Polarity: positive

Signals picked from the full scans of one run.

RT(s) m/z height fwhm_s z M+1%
632 141.963 3.7e1 32 - -
632 186.992 2.5e1 5 - -
634 154.970 2.6e1 16 - -
641 187.932 2.5e1 11 - -
641 182.970 2.3e1 10 - -
642 182.967 2.9e1 49 - -
643 100.961 2.4e1 9 - -
644 138.983 7.5e1 116 - -
644 139.992 3.8e1 77 - -
646 140.995 4.1e1 11 - -
647 154.972 2.5e1 49 - -
647 185.930 2.2e1 14 - -
650 111.022 4.5e1 9 - -
651 184.992 5.2e1 16 - -
655 137.971 3.0e1 6 - -
658 182.969 2.6e1 24 - -
659 243.895 2.6e1 9 - -
666 184.930 2.0e1 15 - -
670 133.981 3.8e1 7 - -
672 141.965 4.5e1 24 - -
674 111.021 1.3e2 6 - -
674 112.019 5.0e1 18 - -
674 186.983 3.7e1 8 - -
678 243.890 2.6e1 18 - -
679 114.968 1.9e1 10 - -
680 140.999 4.4e1 15 - -
687 182.964 2.1e1 15 - -
688 184.989 4.4e1 8 - -
688 243.896 2.9e1 6 - -
688 100.962 2.0e1 7 - -
689 138.982 6.0e1 14 - -
690 186.987 2.5e1 10 - -
691 100.015 6.5e1 549 - -
691 154.975 2.5e1 10 - -
693 141.964 3.6e1 8 - -
694 187.930 2.1e1 37 - -
697 145.960 5.6e1 204 - -
698 112.017 4.5e1 9 - -
698 186.956 2.1e1 9 - -
699 243.894 3.2e1 26 - -
700 137.971 2.8e1 19 - -
702 140.998 5.3e1 12 - -
702 133.979 4.1e1 33 - -
702 101.073 1.9e1 39 - -
703 141.963 2.7e1 14 - -
703 142.994 2.1e1 18 - -
707 101.510 4.9e1 234 - -
707 100.966 2.5e1 10 - -
715 140.997 4.5e1 4 - -
715 528.428 3.0e1 12 - -
716 138.984 5.3e1 62 - -
716 139.993 3.6e1 33 - -
719 440.364 2.8e1 5 - -
720 113.968 4.1e1 111 - -
720 158.971 3.3e1 7 - -
721 133.979 3.5e1 19 - -
722 243.890 3.2e1 30 - -
722 484.400 2.1e1 7 - -
723 100.965 2.1e1 7 - -
724 140.996 5.3e1 7 - -
724 142.995 2.2e1 13 - -
725 135.978 2.1e1 7 - -
728 186.983 3.3e1 12 - -
730 137.971 2.1e1 45 - -
732 100.961 2.0e1 24 - -
733 184.992 5.9e1 105 - -
734 141.964 2.5e1 7 - -
742 243.893 3.2e1 34 - -
745 158.966 2.2e1 15 - -
746 186.989 2.7e1 6 - -
747 101.012 4.3e1 117 - -
748 371.117 3.0e1 9 - -
750 297.088 1.9e1 9 - -
751 149.028 5.1e1 9 - -
751 141.000 4.3e1 9 - -
751 139.992 3.3e1 18 - -
751 141.962 2.6e1 16 - -
751 381.087 2.1e1 7 - -
753 133.977 3.4e1 12 - -
753 137.966 1.9e1 6 - -
761 112.020 4.3e1 9 - -
762 243.895 3.1e1 11 - -
763 133.980 3.8e1 67 - -
764 245.890 1.9e1 20 - -
767 141.002 4.0e1 10 - -
770 133.978 3.3e1 10 - -
772 112.021 6.1e1 5 - -
773 141.963 2.9e1 13 - -
773 243.890 2.8e1 13 - -
777 186.986 3.2e1 12 - -
778 184.993 5.3e1 26 - -
782 250.866 2.0e1 10 - -
784 139.994 3.1e1 7 - -
786 133.977 3.3e1 8 - -
788 142.992 2.6e1 9 - -
789 243.893 4.3e1 45 - -
792 147.947 2.0e1 4 - -
798 184.990 6.0e1 65 1 8
798 140.998 5.1e1 40 - -
801 101.074 2.6e1 63 - -
801 291.897 2.1e1 7 - -
803 101.969 3.6e1 75 - -
804 145.959 4.9e1 90 1 10
804 140.994 4.3e1 9 - -
806 111.021 1.7e2 8 - -
806 112.018 7.5e1 8 - -
809 111.522 2.0e1 12 - -
810 639.294 3.0e1 7 - -
811 140.999 4.9e1 24 - -
811 142.993 2.3e1 16 - -
813 658.533 2.9e1 8 - -
815 141.961 2.0e1 14 - -
816 112.019 4.4e1 12 - -
817 111.021 1.2e2 12 - -
820 101.076 2.8e1 12 - -
821 570.471 2.8e1 12 1 36
822 746.577 6.6e1 16 - -
822 790.612 4.3e1 12 1 43
822 223.992 2.1e1 40 - -
823 186.987 2.0e1 13 - -
824 760.607 2.2e1 11 - -
826 791.602 1.9e1 14 - -
827 702.554 7.2e1 17 1 39
831 243.893 3.6e1 6 - -
833 658.525 7.4e1 14 - -
837 614.501 5.1e1 13 1 60
839 790.614 4.2e1 11 - -
840 463.146 5.6e1 7 - -
840 184.991 5.3e1 38 - -
841 371.112 6.1e1 5 - -
841 482.417 3.6e1 17 1 39
841 485.123 2.7e1 5 - -
841 747.595 2.2e1 17 - -
842 445.131 1.3e2 7 1 40
842 494.189 8.0e1 5 - -
842 463.140 6.5e1 7 1 47
842 297.090 5.0e1 6 - -
842 223.074 3.4e1 9 - -
849 614.496 6.6e1 18 - -
849 658.527 5.9e1 14 - -
850 112.019 5.6e1 4 - -
852 570.478 4.6e1 12 - -
852 427.384 2.7e1 9 - -
853 570.471 6.1e1 27 - -
853 133.977 2.1e1 17 - -
855 139.992 2.5e1 73 - -
855 141.963 2.2e1 6 - -
856 526.445 7.1e1 10 - -
857 182.967 5.0e1 133 - -
859 140.998 3.1e1 17 - -
860 438.388 2.0e1 8 - -
866 243.892 4.7e1 47 - -
867 570.475 3.0e1 22 - -
874 614.511 2.3e1 10 - -
875 256.269 1.0e2 6 - -
876 111.021 1.3e2 7 - -
876 112.018 4.2e1 7 1 15
878 101.967 2.0e1 5 - -
879 526.438 2.8e1 4 - -
887 270.285 8.0e1 5 - -
890 282.285 9.6e1 5 - -
891 526.447 2.6e1 9 - -
897 145.956 2.5e1 7 - -
902 658.525 2.4e1 12 - -
902 338.352 1.9e1 12 - -
903 111.021 1.6e2 7 - -
903 112.019 6.1e1 7 - -
903 614.496 3.1e1 40 - -
906 100.015 6.9e1 31 - -
907 140.993 4.1e1 8 - -
907 139.991 3.0e1 37 - -
907 113.969 2.7e1 35 - -
909 115.968 1.2e2 34 - -
909 101.969 2.7e1 40 - -
909 223.993 2.5e1 17 - -
912 243.892 6.3e1 44 - -
912 141.972 2.5e1 7 - -
912 658.539 2.2e1 9 - -
913 182.968 5.6e1 65 - -
913 138.982 5.5e1 47 - -
913 223.996 2.0e1 22 - -
914 526.439 2.2e1 11 - -
914 147.936 2.1e1 14 - -
915 117.964 4.5e1 39 - -
915 391.297 2.0e1 21 - -
916 145.959 3.2e1 20 - -
916 140.981 3.1e1 6 - -
916 245.887 2.8e1 39 - -
917 371.111 2.9e2 4 - -
917 554.191 2.7e2 4 1 36
917 570.205 5.5e1 5 - -
917 559.151 5.2e1 5 - -
917 133.979 4.4e1 31 - -
917 521.160 3.0e1 7 - -
917 658.533 2.2e1 5 - -
917 702.556 2.2e1 18 - -
920 536.180 2.5e1 12 - -
921 112.020 5.8e1 7 - -
922 184.990 3.3e1 12 - -
922 141.961 2.3e1 18 - -
923 111.021 1.4e2 8 - -
924 145.959 3.5e1 10 - -
925 149.940 2.1e1 23 - -
926 271.278 6.7e2 4 1 24
927 274.280 2.4e1 4 - -
935 391.295 3.1e1 12 - -
935 147.941 2.3e1 16 - -
936 536.177 3.3e1 9 - -
936 184.993 2.7e1 10 - -
937 138.980 3.4e1 8 - -
937 149.938 2.7e1 24 - -
938 658.523 2.9e1 27 - -
939 339.358 6.7e1 12 - -
940 338.350 2.8e2 11 1 27
940 384.356 2.1e2 9 1 30
940 484.416 6.5e1 10 - -
940 406.339 3.7e1 9 - -
940 145.963 2.1e1 9 - -
947 385.353 2.6e1 8 - -
947 395.232 2.6e1 5 - -
948 147.937 2.5e1 16 - -
948 482.420 2.4e1 14 - -
948 140.998 2.3e1 9 - -
949 570.476 3.5e1 13 - -
949 526.443 2.8e1 27 - -
951 391.292 3.1e1 21 - -
951 145.958 2.1e1 16 - -
951 282.288 2.0e1 10 - -
956 284.302 2.0e2 5 - -
957 285.310 3.3e1 8 - -
958 339.354 2.4e1 16 - -
959 143.963 3.1e1 28 - -
960 536.180 2.8e1 19 - -
961 310.317 3.8e2 5 - -
966 149.936 2.5e1 26 - -
967 570.470 1.9e1 11 - -
975 628.208 5.2e1 5 - -
975 630.216 2.6e1 5 - -
978 102.128 1.9e1 5 - -
979 147.938 2.9e1 33 - -
983 101.073 1.9e2 118 - -
983 102.093 3.4e1 32 - -
984 338.349 2.4e1 8 - -
984 536.185 2.0e1 10 - -
988 243.893 2.0e1 14 - -
989 149.939 2.5e1 8 - -
1000 391.293 1.1e2 7 - -
1000 149.029 2.4e1 6 - -
1004 610.201 8.1e1 10 1 55
1016 537.176 5.5e1 8 - -
1021 338.348 2.3e2 4 - -
1021 228.201 8.2e1 4 - -
1031 144.988 2.3e1 18 - -
1035 147.938 1.9e1 49 - -
1055 102.129 5.8e1 6 1 9
1055 112.093 2.1e1 7 - -
1056 102.093 6.6e1 11 - -
1061 357.273 2.1e1 8 - -
1063 430.924 4.4e1 6 - -
1064 226.956 6.1e1 6 - -
1068 103.091 2.0e1 4 - -
1069 100.511 7.7e2 5 - -
1069 145.958 5.1e2 4 - -
1069 139.992 3.3e2 4 - -
1069 111.021 2.9e2 3 - -
1069 117.964 2.7e2 5 1 11
1069 138.982 2.6e2 6 - -
1069 142.997 1.8e2 5 - -
1069 133.980 1.7e2 4 - -
1069 101.511 1.5e2 4 - -
1069 112.020 1.3e2 3 - -
1069 101.015 1.1e2 4 - -
1069 135.978 6.8e1 6 - -
1069 102.511 4.4e1 4 - -
1069 111.524 3.6e1 3 - -
1070 100.016 1.5e2 5 - -
1070 109.974 5.7e1 9 - -
1070 299.898 5.1e1 6 - -
1071 154.973 1.5e2 10 - -
1071 137.969 1.3e2 10 - -
1071 300.886 3.9e1 6 - -
1072 140.957 1.7e2 12 - -
1072 155.975 3.7e1 11 - -
1072 158.010 2.9e1 8 - -
1073 108.966 7.7e1 9 - -
1073 110.976 5.1e1 12 - -
1073 126.973 4.7e1 13 - -
1073 241.895 2.9e1 9 - -
1074 182.974 1.1e2 5 - -
1074 242.896 3.3e1 10 - -
1074 204.971 2.4e1 10 - -
1074 195.998 2.2e1 8 - -
1075 141.962 5.1e2 18 - -
1075 113.965 4.2e2 16 - -
1075 159.972 7.7e1 17 - -
1075 263.875 5.9e1 15 - -
1075 270.895 5.3e1 9 - -
1075 185.993 3.9e1 9 - -
1075 136.464 3.5e1 13 - -
1075 225.900 2.1e1 7 - -
1076 258.889 1.3e2 8 - -
1076 114.973 1.1e2 16 - -
1076 112.961 1.1e2 15 - -
1076 246.869 1.0e2 9 - -
1076 142.969 7.9e1 6 - -
1076 149.958 4.0e1 17 - -
1076 271.894 3.9e1 10 - -
1076 289.892 3.4e1 7 - -
1077 186.962 2.7e2 23 - -
1077 128.956 1.2e2 23 - -
1077 408.797 9.4e1 11 - -
1077 145.962 6.7e1 9 - -
1077 287.896 6.7e1 15 - -
1077 363.804 3.8e1 7 - -
1078 145.936 1.3e2 21 - -
1078 156.973 5.8e1 19 - -
1078 262.868 5.4e1 8 - -
1078 410.802 4.8e1 10 - -
1078 525.704 3.4e1 13 - -
1078 155.008 3.4e1 11 - -
1078 642.620 2.4e1 11 - -
1078 640.622 2.4e1 11 - -
1078 288.836 2.4e1 19 - -
1079 158.964 4.8e2 20 - -
1079 410.795 4.9e1 13 - -
1079 451.795 3.8e1 15 - -
1079 512.841 3.0e1 11 - -
1079 185.925 2.0e1 8 - -
1079 527.705 2.0e1 7 - -
1080 130.971 1.2e2 14 - -
1080 117.939 6.9e1 20 - -
1080 142.967 6.7e1 5 - -
1080 253.861 3.3e1 5 - -
1080 131.977 2.6e1 12 - -
1080 236.945 2.2e1 10 - -
1081 304.863 1.1e2 13 - -
1081 111.974 4.7e1 17 - -
1081 494.821 4.3e1 9 - -
1081 443.774 4.0e1 16 - -
1081 479.704 3.1e1 5 - -
1081 142.995 2.3e1 7 - -
1081 552.666 2.3e1 4 - -
1081 187.932 2.1e1 7 - -
1081 476.695 2.1e1 7 - -
1081 488.708 2.0e1 8 - -
1082 441.778 3.5e1 6 - -
1082 185.990 3.5e1 10 - -
1082 517.685 2.6e1 11 - -
1082 330.864 2.2e1 11 - -
1082 326.857 2.2e1 12 - -
1084 302.859 6.9e1 8 - -
1084 667.580 2.3e1 13 - -
1084 727.560 2.0e1 10 - -
1085 300.864 5.7e1 12 - -
1085 445.781 3.3e1 8 - -
1085 442.769 2.9e1 12 - -
1085 440.777 2.3e1 9 - -
1085 421.783 2.1e1 9 - -
1086 301.865 5.0e1 5 - -
1086 255.857 2.5e1 16 - -
1086 440.765 2.3e1 16 - -
1087 447.778 2.9e1 19 - -
1089 302.864 5.1e1 7 - -
1089 445.772 2.8e1 7 - -
1089 386.851 2.1e1 18 - -
1090 405.757 2.8e1 8 - -
1092 403.760 2.2e1 7 - -
1095 145.958 6.1e1 11 - -
1098 298.859 2.9e1 7 - -
1102 182.971 3.3e1 15 - -
1102 259.859 2.6e1 13 - -
1103 303.886 3.0e1 9 - -
1108 186.967 1.2e2 11 1 12
1110 142.996 2.5e1 11 - -
1112 139.988 3.8e1 15 - -
1118 182.968 2.9e1 36 - -
1122 154.973 4.2e1 10 - -
1123 142.997 2.5e1 6 - -
1123 137.966 2.1e1 20 - -
1124 297.091 2.4e1 27 - -
1129 114.967 2.7e1 11 - -
1129 130.968 1.9e1 13 - -
1131 154.975 2.6e1 18 - -
1136 114.961 4.0e1 13 - -
1137 117.938 2.9e1 21 - -
1137 161.974 2.0e1 12 - -
1138 147.955 2.0e1 13 - -
1140 281.055 2.2e1 6 - -
1142 139.990 4.2e1 10 - -
1143 128.957 2.5e1 20 - -
1145 142.997 2.8e1 9 - -
1146 147.958 2.5e1 22 - -
1148 297.092 2.2e1 15 - -
1150 114.963 3.3e1 6 - -
1151 117.943 3.0e1 10 - -
1156 142.994 2.7e1 6 - -
1156 137.968 2.2e1 13 - -
1156 140.956 1.9e1 15 - -
1157 158.967 4.7e1 7 - -
1157 144.969 2.0e1 10 - -
